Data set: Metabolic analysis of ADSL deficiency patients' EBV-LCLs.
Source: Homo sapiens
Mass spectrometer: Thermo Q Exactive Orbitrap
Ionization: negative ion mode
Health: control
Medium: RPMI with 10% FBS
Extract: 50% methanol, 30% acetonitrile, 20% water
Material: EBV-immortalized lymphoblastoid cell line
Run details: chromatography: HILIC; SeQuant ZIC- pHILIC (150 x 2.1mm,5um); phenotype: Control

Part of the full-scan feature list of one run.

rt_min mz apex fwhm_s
20.77 114.938 8.2e4 9
20.77 114.952 6.6e4 151
20.77 133.014 5.6e4 102
20.79 193.072 1.1e5 72
20.81 125.900 1.3e5 14
20.88 196.936 8.0e4 170
20.90 105.936 3.8e5 10
20.94 125.900 1.3e5 8
20.94 279.233 6.1e4 18
20.96 219.186 7.0e4 15
21.03 114.938 7.4e4 19
21.05 98.025 3.3e5 36
21.09 84.009 6.4e5 12
21.09 172.958 6.4e5 27
21.13 91.040 3.4e5 37
21.15 195.906 2.3e5 31
21.15 272.883 8.9e4 12
21.15 190.016 5.9e4 14
21.17 73.030 3.6e5 13
21.20 80.917 3.8e5 36
21.20 125.900 1.4e5 19
21.24 84.009 6.6e5 9
21.30 200.986 6.9e4 68
21.34 143.916 2.5e5 188
21.34 125.900 1.5e5 10
21.34 99.926 8.0e4 13
21.34 192.911 6.7e4 10
21.34 123.946 6.5e4 8
21.45 146.966 3.3e5 47
21.47 219.187 8.8e4 24
21.49 78.919 3.3e5 63
21.49 125.900 1.5e5 12
21.52 98.025 3.6e5 20
21.52 80.917 3.6e5 9
21.54 73.030 3.6e5 9
21.54 224.916 9.2e4 262
21.54 219.167 7.5e4 21
21.60 73.030 3.9e5 12
21.64 125.900 1.7e5 10
21.67 98.025 3.4e5 9
21.67 370.873 5.6e4 125
21.73 107.934 4.0e5 66
21.75 337.906 7.8e4 29
21.77 226.761 6.4e4 56
21.79 80.917 3.5e5 19
21.79 125.900 1.5e5 5
21.81 73.030 4.1e5 15
21.84 98.025 3.5e5 11
21.86 114.936 8.7e4 42
21.88 125.900 1.7e5 13
21.90 219.186 8.6e4 24
21.92 364.874 6.8e4 82
21.98 219.167 8.2e4 8
22.01 94.993 3.5e5 18
22.05 80.917 3.4e5 41
22.07 73.030 3.9e5 10
22.07 142.051 1.3e5 45
22.11 98.025 3.4e5 19
22.13 195.906 2.7e5 6
22.13 117.929 2.0e5 6
22.13 291.896 1.1e5 124
22.13 114.934 8.0e4 5
22.18 219.186 9.9e4 20
22.26 272.883 1.6e5 6
22.28 98.025 3.4e5 8
22.30 125.900 1.9e5 28
22.30 500.815 7.8e4 121
22.35 96.970 7.1e5 13
22.35 115.040 4.0e5 263
22.37 73.030 4.0e5 13
22.39 117.929 6.2e5 5
22.39 143.916 4.5e5 5
22.39 98.025 3.7e5 8
22.39 195.906 3.6e5 5
22.39 114.935 2.5e5 8
22.39 192.911 1.1e5 15
22.43 125.900 1.8e5 8
22.45 94.993 2.7e5 20
22.47 114.936 8.5e4 20
22.49 73.030 4.0e5 8
22.49 219.185 8.8e4 39
22.52 102.056 6.8e5 66
22.52 219.167 9.6e4 25
22.58 73.030 4.0e5 5
22.60 96.970 6.0e5 22
22.60 125.900 1.8e5 11
22.66 397.860 7.3e4 85
22.71 144.975 6.5e5 6
22.71 125.900 1.7e5 9
22.71 219.186 1.0e5 55
22.75 141.011 5.0e4 31
22.79 144.975 6.9e5 6
22.79 73.030 4.2e5 14
22.79 142.051 1.1e5 14
22.81 195.906 1.8e5 5
22.83 219.208 6.3e4 41
22.88 125.900 1.9e5 6
22.96 96.970 5.2e5 5
22.96 114.936 6.2e4 5
22.96 219.141 5.1e4 44
22.98 73.030 4.1e5 15
23.00 144.975 7.0e5 13
23.00 80.917 2.4e5 5
23.00 125.900 2.1e5 13
23.05 114.936 8.5e4 6
23.07 107.934 4.5e5 139
23.11 90.971 6.1e5 17
23.11 96.970 5.4e5 10
23.11 80.965 2.8e5 126
23.13 73.030 4.2e5 25
23.13 80.917 2.6e5 6
23.15 144.975 7.0e5 8
23.15 125.900 2.1e5 14
23.15 122.994 5.8e4 59
23.17 98.025 3.9e5 50
23.19 114.936 8.5e4 17
23.26 80.917 2.7e5 15
23.28 96.970 5.2e5 33
23.30 219.186 9.6e4 43
23.32 143.916 2.6e5 5
23.32 195.906 1.8e5 15
23.32 94.993 1.5e5 51
23.32 272.883 1.4e5 10
23.36 76.970 2.0e5 343
23.36 125.900 1.9e5 6
23.41 96.960 6.8e5 5
23.41 117.929 1.0e5 15
23.43 144.975 6.6e5 17
23.43 125.900 1.7e5 14
23.45 417.857 5.4e4 143
23.47 114.936 8.4e4 19
23.49 100.041 2.3e5 356
23.51 142.051 1.2e5 66
23.53 102.056 5.5e5 6
23.55 115.040 3.9e5 30
23.62 78.919 2.5e5 8
23.62 125.900 1.9e5 25
23.64 219.167 1.0e5 43
23.66 102.056 5.9e5 8
23.66 73.030 4.5e5 13
23.66 114.936 1.0e5 19
23.68 98.025 3.7e5 25
23.70 90.971 5.5e5 22
23.79 73.030 4.3e5 5
23.79 80.917 2.6e5 30
23.79 219.186 1.0e5 22
23.81 144.975 6.8e5 27
23.83 96.970 4.9e5 25
23.85 102.056 6.1e5 28
23.85 78.919 2.3e5 14
23.87 73.030 4.1e5 8
23.96 144.975 5.9e5 5
24.02 98.025 3.8e5 8
24.02 142.051 1.0e5 5
24.04 125.900 2.1e5 33
24.06 73.030 4.0e5 17
24.08 144.975 6.1e5 28
24.08 90.971 4.8e5 10
24.08 162.847 5.5e4 120
24.13 114.936 9.0e4 13
24.15 89.025 7.1e5 9
24.15 90.971 5.2e5 24
24.15 98.025 3.9e5 11
24.17 142.051 1.1e5 11
24.17 94.993 9.5e4 5
24.21 219.207 6.5e4 55
24.23 219.186 1.1e5 9
24.30 142.051 1.0e5 6
24.34 78.919 2.3e5 29
24.36 102.056 5.2e5 10
24.36 125.900 1.7e5 6
24.38 89.025 6.8e5 14
24.40 182.932 5.1e4 18
24.42 78.919 2.4e5 5
24.49 98.025 3.6e5 10
24.49 80.917 2.5e5 41
24.49 114.936 8.9e4 17
24.51 125.900 1.8e5 13
24.55 102.056 5.8e5 8
24.55 144.975 5.4e5 8
24.57 73.030 4.5e5 18
24.57 142.051 1.2e5 19
24.64 107.934 3.3e5 23
24.66 144.975 6.0e5 8
24.66 103.999 3.6e5 108
24.70 114.936 7.8e4 5
24.74 144.975 5.8e5 8
24.74 73.030 4.1e5 10
24.76 102.056 5.6e5 11
24.78 98.025 3.6e5 15
24.83 102.056 5.6e5 10
24.83 114.936 9.1e4 8
24.85 73.030 4.0e5 6
24.89 94.993 6.2e4 5
24.91 98.025 3.8e5 9
24.95 89.025 6.8e5 17
